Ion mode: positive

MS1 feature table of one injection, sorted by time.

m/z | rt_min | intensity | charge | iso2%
478.420 | 16.06 | 1.0e1 | - | -
551.492 | 16.07 | 4.8e1 | - | -
577.517 | 16.07 | 4.4e1 | - | -
583.552 | 16.07 | 3.0e1 | - | -
681.655 | 16.07 | 2.5e1 | - | -
129.993 | 16.07 | 1.8e1 | - | -
186.146 | 16.07 | 1.6e1 | - | -
636.589 | 16.08 | 6.5e1 | - | -
582.561 | 16.08 | 6.4e1 | - | -
644.565 | 16.08 | 5.3e1 | - | -
678.629 | 16.08 | 5.1e1 | - | -
652.631 | 16.08 | 4.7e1 | - | -
674.603 | 16.08 | 4.7e1 | - | -
182.969 | 16.08 | 3.7e1 | - | -
661.601 | 16.08 | 2.5e1 | - | -
937.524 | 16.08 | 2.2e1 | - | -
716.658 | 16.08 | 2.1e1 | - | -
519.428 | 16.08 | 1.6e1 | - | -
621.376 | 16.08 | 1.4e1 | - | -
507.421 | 16.08 | 1.3e1 | - | -
149.029 | 16.08 | 1.2e1 | - | -
581.541 | 16.08 | 5.2e1 | - | -
603.516 | 16.08 | 3.3e1 | - | -
158.964 | 16.08 | 3.0e1 | - | -
700.630 | 16.08 | 2.9e1 | - | -
112.522 | 16.08 | 2.7e1 | - | -
687.610 | 16.08 | 2.3e1 | - | -
928.164 | 16.08 | 1.9e1 | - | -
497.462 | 16.08 | 1.7e1 | - | -
182.190 | 16.08 | 1.7e1 | - | -
301.141 | 16.08 | 1.7e1 | - | -
495.451 | 16.08 | 1.0e1 | - | -
646.583 | 16.09 | 6.6e1 | - | -
593.544 | 16.09 | 5.1e1 | - | -
690.643 | 16.09 | 4.9e1 | - | -
539.495 | 16.09 | 4.2e1 | - | -
663.601 | 16.09 | 3.6e1 | - | -
103.961 | 16.09 | 2.7e1 | - | -
215.119 | 16.09 | 2.4e1 | - | -
740.645 | 16.09 | 1.6e1 | - | -
436.350 | 16.09 | 1.2e1 | - | -
506.427 | 16.10 | 2.3e1 | - | -
583.561 | 16.11 | 3.4e1 | - | -
686.610 | 16.11 | 3.1e1 | - | -
528.502 | 16.11 | 3.0e1 | - | -
521.450 | 16.11 | 2.2e1 | - | -
136.026 | 16.11 | 1.6e1 | - | -
102.128 | 16.11 | 1.3e1 | - | -
141.964 | 16.12 | 4.2e1 | - | -
595.561 | 16.12 | 4.0e1 | - | -
635.580 | 16.12 | 3.3e1 | - | -
700.607 | 16.12 | 3.2e1 | - | -
586.491 | 16.12 | 3.0e1 | - | -
631.555 | 16.12 | 2.9e1 | - | -
716.642 | 16.12 | 2.7e1 | - | -
684.586 | 16.12 | 2.7e1 | - | -
265.958 | 16.12 | 1.7e1 | - | -
636.599 | 16.13 | 6.5e1 | - | -
664.624 | 16.13 | 5.2e1 | - | -
526.490 | 16.13 | 4.7e1 | - | -
706.654 | 16.13 | 3.2e1 | - | -
714.616 | 16.13 | 2.7e1 | - | -
732.679 | 16.13 | 2.3e1 | - | -
145.957 | 16.13 | 1.8e1 | - | -
548.478 | 16.13 | 5.4e1 | - | -
660.596 | 16.13 | 5.1e1 | - | -
658.580 | 16.13 | 5.0e1 | - | -
184.986 | 16.13 | 4.3e1 | - | -
688.621 | 16.13 | 4.3e1 | - | -
565.514 | 16.13 | 4.2e1 | - | -
182.965 | 16.13 | 3.2e1 | - | -
535.468 | 16.13 | 2.8e1 | - | -
525.484 | 16.13 | 2.7e1 | - | -
597.570 | 16.13 | 2.7e1 | - | -
698.615 | 16.13 | 2.4e1 | - | -
243.877 | 16.13 | 2.2e1 | - | -
554.523 | 16.14 | 6.1e1 | - | -
560.482 | 16.14 | 4.3e1 | - | -
672.592 | 16.14 | 3.6e1 | - | -
229.139 | 16.14 | 2.9e1 | - | -
610.591 | 16.15 | 4.5e1 | - | -
567.528 | 16.15 | 4.3e1 | - | -
621.576 | 16.15 | 4.1e1 | - | -
589.513 | 16.15 | 4.0e1 | - | -
533.458 | 16.15 | 2.2e1 | - | -
500.476 | 16.15 | 1.8e1 | - | -
524.480 | 16.16 | 5.7e1 | - | -
553.512 | 16.16 | 4.2e1 | - | -
522.464 | 16.16 | 3.8e1 | - | -
656.566 | 16.16 | 3.5e1 | - | -
563.494 | 16.16 | 3.4e1 | - | -
601.508 | 16.16 | 2.9e1 | - | -
584.565 | 16.16 | 2.9e1 | - | -
226.951 | 16.16 | 2.4e1 | - | -
112.519 | 16.16 | 2.1e1 | - | -
596.570 | 16.17 | 6.2e1 | - | -
581.545 | 16.17 | 5.3e1 | - | -
510.471 | 16.17 | 4.0e1 | - | -
512.496 | 16.17 | 3.3e1 | - | -
170.095 | 16.17 | 1.8e1 | - | -
301.136 | 16.17 | 1.8e1 | - | -
710.623 | 16.17 | 1.6e1 | - | -
124.090 | 16.17 | 1.5e1 | - | -
487.345 | 16.17 | 1.4e1 | - | -
184.983 | 16.18 | 4.9e1 | - | -
546.462 | 16.18 | 3.3e1 | - | -
561.468 | 16.18 | 2.7e1 | - | -
712.626 | 16.18 | 2.4e1 | - | -
523.470 | 16.18 | 2.3e1 | - | -
689.604 | 16.18 | 2.3e1 | - | -
103.964 | 16.18 | 2.2e1 | - | -
937.504 | 16.18 | 2.0e1 | - | -
486.481 | 16.18 | 1.2e1 | - | -
614.510 | 16.19 | 3.9e1 | - | -
633.579 | 16.19 | 3.6e1 | - | -
223.982 | 16.19 | 2.9e1 | - | -
643.547 | 16.19 | 2.6e1 | - | -
531.428 | 16.19 | 1.5e1 | - | -
560.343 | 16.19 | 1.3e1 | - | -
464.383 | 16.19 | 1.2e1 | - | -
554.531 | 16.19 | 6.0e1 | - | -
586.490 | 16.19 | 3.1e1 | - | -
265.951 | 16.19 | 2.6e1 | - | -
484.455 | 16.19 | 1.8e1 | - | -
664.629 | 16.20 | 5.0e1 | 1 | -
690.631 | 16.20 | 4.4e1 | - | -
562.330 | 16.20 | 4.2e1 | - | -
635.588 | 16.20 | 3.7e1 | - | -
584.355 | 16.20 | 3.3e1 | - | -
533.451 | 16.20 | 1.5e1 | - | -
145.953 | 16.20 | 1.4e1 | - | -
331.195 | 16.20 | 1.2e1 | - | -
623.582 | 16.21 | 4.1e1 | - | -
498.471 | 16.21 | 3.0e1 | - | -
617.547 | 16.21 | 3.0e1 | - | -
103.964 | 16.21 | 2.2e1 | - | -
647.392 | 16.21 | 1.1e1 | - | -
662.609 | 16.22 | 6.1e1 | 1 | -
567.531 | 16.22 | 4.1e1 | - | -
700.629 | 16.22 | 3.2e1 | - | -
691.625 | 16.22 | 2.9e1 | - | -
427.271 | 16.22 | 2.3e1 | - | -
383.253 | 16.22 | 1.7e1 | - | -
452.387 | 16.22 | 1.2e1 | - | -
596.554 | 16.23 | 5.4e1 | - | -
551.505 | 16.23 | 3.5e1 | - | -
537.475 | 16.23 | 3.3e1 | - | -
572.482 | 16.23 | 3.2e1 | - | -
547.462 | 16.23 | 2.5e1 | - | -
695.648 | 16.23 | 1.6e1 | - | -
142.990 | 16.23 | 1.3e1 | - | -
821.462 | 16.23 | 1.0e1 | - | -
650.605 | 16.24 | 6.1e1 | - | -
636.599 | 16.24 | 5.6e1 | - | -
688.617 | 16.24 | 3.3e1 | - | -
726.628 | 16.24 | 1.7e1 | - | -
927.129 | 16.24 | 1.5e1 | - | -
217.105 | 16.24 | 1.4e1 | - | -
590.522 | 16.24 | 6.7e1 | - | -
661.603 | 16.24 | 2.8e1 | - | -
494.429 | 16.24 | 2.3e1 | - | -
518.440 | 16.24 | 2.1e1 | - | -
610.580 | 16.25 | 5.3e1 | - | -
630.544 | 16.25 | 4.8e1 | - | -
226.946 | 16.25 | 4.1e1 | - | -
704.648 | 16.25 | 3.4e1 | - | -
561.471 | 16.25 | 3.0e1 | - | -
652.607 | 16.26 | 5.0e1 | - | -
656.554 | 16.26 | 3.0e1 | - | -
265.956 | 16.26 | 2.7e1 | - | -
715.153 | 16.26 | 1.7e1 | - | -
526.494 | 16.27 | 4.5e1 | - | -
677.615 | 16.27 | 3.4e1 | - | -
140.998 | 16.27 | 3.3e1 | - | -
689.623 | 16.27 | 2.5e1 | - | -
680.658 | 16.27 | 2.3e1 | - | -
558.468 | 16.27 | 2.3e1 | - | -
589.501 | 16.28 | 3.8e1 | - | -
631.543 | 16.28 | 3.7e1 | - | -
229.138 | 16.28 | 3.2e1 | - | -
532.446 | 16.28 | 2.9e1 | - | -
587.488 | 16.28 | 2.7e1 | - | -
518.810 | 16.28 | 2.3e1 | - | -
714.614 | 16.28 | 2.1e1 | - | -
582.551 | 16.29 | 6.3e1 | - | -
649.590 | 16.29 | 3.6e1 | - | -
139.988 | 16.29 | 3.5e1 | - | -
273.157 | 16.29 | 3.3e1 | - | -
639.612 | 16.29 | 3.2e1 | - | -
740.590 | 16.29 | 1.0e1 | - | -
149.027 | 16.29 | 1.0e1 | - | -
576.501 | 16.29 | 6.1e1 | - | -
616.527 | 16.29 | 5.1e1 | - | -
666.647 | 16.29 | 4.6e1 | - | -
496.298 | 16.29 | 4.5e1 | - | -
508.444 | 16.29 | 3.1e1 | - | -
129.995 | 16.29 | 2.3e1 | - | -
518.436 | 16.29 | 2.2e1 | - | -
485.319 | 16.29 | 2.1e1 | - | -
186.145 | 16.29 | 1.8e1 | - | -
223.985 | 16.29 | 1.7e1 | - | -
746.714 | 16.29 | 1.2e1 | - | -
144.985 | 16.30 | 6.4e1 | - | -
650.612 | 16.30 | 6.2e1 | - | -
602.529 | 16.30 | 5.0e1 | - | -
607.546 | 16.30 | 4.8e1 | - | -
546.474 | 16.30 | 3.8e1 | - | -
562.493 | 16.31 | 5.5e1 | - | -
610.590 | 16.31 | 5.0e1 | - | -
603.513 | 16.31 | 3.7e1 | - | -
547.457 | 16.31 | 2.1e1 | - | -
336.319 | 16.31 | 2.1e1 | - | -
145.959 | 16.31 | 1.3e1 | - | -
171.143 | 16.31 | 1.1e1 | - | -
554.525 | 16.32 | 5.6e1 | - | -
619.552 | 16.32 | 4.5e1 | - | -
692.654 | 16.32 | 3.8e1 | - | -
656.568 | 16.32 | 3.7e1 | - | -
600.525 | 16.32 | 3.0e1 | - | -
158.965 | 16.32 | 3.0e1 | - | -
143.958 | 16.32 | 2.4e1 | - | -
170.098 | 16.32 | 1.3e1 | - | -
632.558 | 16.33 | 6.3e1 | - | -
925.572 | 16.33 | 3.7e1 | - | -
102.132 | 16.33 | 2.0e1 | - | -
226.944 | 16.34 | 3.2e1 | - | -
672.599 | 16.34 | 3.1e1 | - | -
506.434 | 16.34 | 2.7e1 | - | -
547.464 | 16.34 | 2.1e1 | - | -
484.462 | 16.34 | 1.8e1 | - | -
530.419 | 16.34 | 1.3e1 | - | -
690.617 | 16.35 | 4.3e1 | - | -
706.641 | 16.35 | 3.4e1 | - | -
542.524 | 16.35 | 3.0e1 | - | -
338.325 | 16.35 | 2.6e1 | - | -
715.132 | 16.35 | 1.7e1 | - | -
550.489 | 16.35 | 5.8e1 | - | -
881.537 | 16.35 | 4.1e1 | - | -
605.545 | 16.35 | 3.7e1 | - | -
675.607 | 16.35 | 3.3e1 | - | -
571.441 | 16.35 | 2.4e1 | - | -
682.588 | 16.35 | 2.2e1 | - | -
480.426 | 16.35 | 1.8e1 | - | -
514.497 | 16.35 | 1.6e1 | - | -
598.445 | 16.35 | 1.5e1 | - | -
538.501 | 16.36 | 6.5e1 | - | -
510.462 | 16.36 | 4.3e1 | - | -
635.588 | 16.36 | 3.9e1 | - | -
519.425 | 16.36 | 2.8e1 | - | -
586.478 | 16.36 | 2.8e1 | - | -
103.960 | 16.36 | 2.1e1 | - | -
569.421 | 16.36 | 1.6e1 | - | -
581.534 | 16.37 | 4.4e1 | - | -
441.281 | 16.37 | 4.4e1 | - | -
672.584 | 16.37 | 3.9e1 | - | -
215.122 | 16.37 | 2.6e1 | - | -
102.133 | 16.37 | 2.5e1 | - | -
521.447 | 16.37 | 2.1e1 | - | -
484.456 | 16.37 | 1.8e1 | - | -
732.683 | 16.37 | 1.7e1 | - | -
483.434 | 16.37 | 1.4e1 | - | -
142.988 | 16.37 | 1.0e1 | - | -
658.570 | 16.38 | 3.7e1 | - | -
583.556 | 16.38 | 2.9e1 | - | -
665.616 | 16.38 | 2.6e1 | - | -
506.444 | 16.38 | 2.0e1 | - | -
393.281 | 16.38 | 1.0e1 | - | -
633.573 | 16.39 | 3.7e1 | - | -
609.572 | 16.39 | 3.3e1 | - | -
700.623 | 16.39 | 3.0e1 | - | -
691.629 | 16.39 | 2.7e1 | - | -
508.452 | 16.39 | 2.6e1 | - | -
555.531 | 16.39 | 2.4e1 | - | -
740.658 | 16.39 | 1.3e1 | - | -
837.527 | 16.40 | 6.3e1 | - | -
550.500 | 16.40 | 6.2e1 | - | -
538.495 | 16.40 | 5.6e1 | - | -
579.520 | 16.40 | 4.6e1 | - | -
565.505 | 16.40 | 3.7e1 | - | -
482.441 | 16.40 | 2.3e1 | - | -
516.421 | 16.40 | 1.3e1 | - | -
582.554 | 16.40 | 6.4e1 | - | -
624.151 | 16.40 | 4.4e1 | - | -
609.566 | 16.40 | 4.1e1 | - | -
603.522 | 16.40 | 3.7e1 | - | -
600.518 | 16.40 | 3.5e1 | - | -
651.613 | 16.40 | 3.3e1 | - | -
656.561 | 16.40 | 3.1e1 | - | -
645.564 | 16.40 | 2.4e1 | - | -
525.475 | 16.40 | 2.3e1 | - | -
217.097 | 16.40 | 1.6e1 | - | -
136.031 | 16.40 | 1.4e1 | - | -
638.613 | 16.41 | 5.5e1 | - | -
652.636 | 16.41 | 3.9e1 | - | -
512.483 | 16.41 | 3.8e1 | - | -
413.251 | 16.41 | 3.1e1 | - | -
563.494 | 16.41 | 3.1e1 | - | -
537.481 | 16.41 | 3.0e1 | - | -
615.512 | 16.41 | 2.9e1 | - | -
546.463 | 16.41 | 2.9e1 | - | -
129.990 | 16.41 | 2.4e1 | - | -
583.446 | 16.41 | 1.3e1 | - | -
632.560 | 16.42 | 5.9e1 | - | -
630.547 | 16.42 | 5.3e1 | - | -
672.596 | 16.42 | 3.8e1 | - | -
631.538 | 16.42 | 3.4e1 | - | -
684.585 | 16.42 | 2.5e1 | - | -
588.513 | 16.43 | 5.0e1 | - | -
577.517 | 16.43 | 4.1e1 | - | -
551.494 | 16.43 | 4.1e1 | - | -
649.594 | 16.43 | 3.9e1 | - | -
640.537 | 16.43 | 2.3e1 | - | -
103.965 | 16.43 | 2.1e1 | - | -
568.545 | 16.44 | 6.6e1 | - | -
588.495 | 16.44 | 4.3e1 | - | -
229.137 | 16.44 | 3.9e1 | - | -
615.103 | 16.44 | 2.7e1 | - | -
170.095 | 16.44 | 1.9e1 | - | -
616.526 | 16.45 | 5.0e1 | - | -
690.629 | 16.45 | 3.6e1 | - | -
613.138 | 16.45 | 3.2e1 | - | -
575.493 | 16.45 | 3.1e1 | - | -
549.479 | 16.45 | 2.4e1 | - | -
471.300 | 16.45 | 2.0e1 | - | -
671.571 | 16.45 | 1.9e1 | - | -
691.644 | 16.45 | 1.8e1 | - | -
695.686 | 16.45 | 1.5e1 | - | -
442.282 | 16.45 | 1.5e1 | - | -
749.480 | 16.46 | 6.4e1 | - | -
564.504 | 16.46 | 6.1e1 | - | -
660.595 | 16.46 | 5.5e1 | - | -
638.602 | 16.46 | 5.3e1 | - | -
624.163 | 16.46 | 4.9e1 | - | -
593.531 | 16.46 | 4.4e1 | - | -
601.507 | 16.46 | 3.4e1 | - | -
525.483 | 16.46 | 3.1e1 | - | -
184.988 | 16.46 | 3.0e1 | - | -
215.121 | 16.46 | 2.6e1 | - | -
679.633 | 16.46 | 2.5e1 | - | -
680.656 | 16.46 | 2.8e1 | - | -
714.637 | 16.46 | 2.3e1 | - | -
709.653 | 16.46 | 1.5e1 | - | -
638.475 | 16.46 | 1.4e1 | - | -
574.490 | 16.47 | 4.8e1 | - | -
229.134 | 16.47 | 3.8e1 | - | -
645.562 | 16.47 | 2.9e1 | - | -
559.465 | 16.47 | 1.8e1 | - | -
678.632 | 16.48 | 4.9e1 | - | -
611.567 | 16.48 | 3.8e1 | - | -
651.610 | 16.48 | 3.0e1 | - | -
584.563 | 16.48 | 2.2e1 | - | -
639.177 | 16.48 | 2.0e1 | - | -
397.283 | 16.48 | 1.9e1 | - | -
365.100 | 16.48 | 1.1e1 | - | -
624.597 | 16.49 | 6.3e1 | - | -
548.479 | 16.49 | 4.5e1 | - | -
662.614 | 16.49 | 4.5e1 | - | -
621.569 | 16.49 | 3.7e1 | - | -
537.489 | 16.49 | 2.9e1 | - | -
629.531 | 16.49 | 2.5e1 | - | -
698.606 | 16.49 | 2.3e1 | - | -
494.435 | 16.49 | 1.9e1 | - | -
124.095 | 16.49 | 1.2e1 | - | -
562.494 | 16.50 | 5.8e1 | - | -
674.604 | 16.50 | 5.3e1 | - | -
676.620 | 16.50 | 4.8e1 | - | -
565.516 | 16.50 | 3.8e1 | - | -
577.504 | 16.50 | 3.6e1 | - | -
704.657 | 16.50 | 3.3e1 | - | -
553.520 | 16.50 | 3.2e1 | - | -
587.485 | 16.50 | 2.3e1 | - | -
186.976 | 16.50 | 1.3e1 | - | -
713.615 | 16.50 | 1.1e1 | - | -
554.525 | 16.51 | 5.5e1 | - | -
595.549 | 16.51 | 4.8e1 | - | -
541.512 | 16.51 | 2.7e1 | - | -
538.505 | 16.51 | 5.1e1 | - | -
647.579 | 16.51 | 3.6e1 | - | -
728.647 | 16.51 | 2.2e1 | - | -
143.965 | 16.51 | 2.2e1 | - | -
419.298 | 16.51 | 1.2e1 | - | -
662.601 | 16.52 | 5.8e1 | - | -
632.569 | 16.52 | 5.6e1 | - | -
688.617 | 16.52 | 3.7e1 | - | -
496.445 | 16.52 | 3.2e1 | - | -
509.454 | 16.52 | 2.0e1 | - | -
742.669 | 16.52 | 1.6e1 | - | -
493.417 | 16.52 | 1.4e1 | - | -
937.502 | 16.52 | 1.3e1 | - | -
581.538 | 16.53 | 5.5e1 | - | -
525.494 | 16.53 | 2.9e1 | - | -
570.557 | 16.53 | 2.7e1 | - | -
103.964 | 16.53 | 2.1e1 | - | -
564.513 | 16.54 | 6.4e1 | - | -
607.555 | 16.54 | 5.1e1 | - | -
644.564 | 16.54 | 4.9e1 | - | -
146.985 | 16.54 | 4.2e1 | - | -
589.497 | 16.54 | 2.8e1 | - | -
561.483 | 16.54 | 2.5e1 | - | -
495.435 | 16.54 | 1.5e1 | - | -
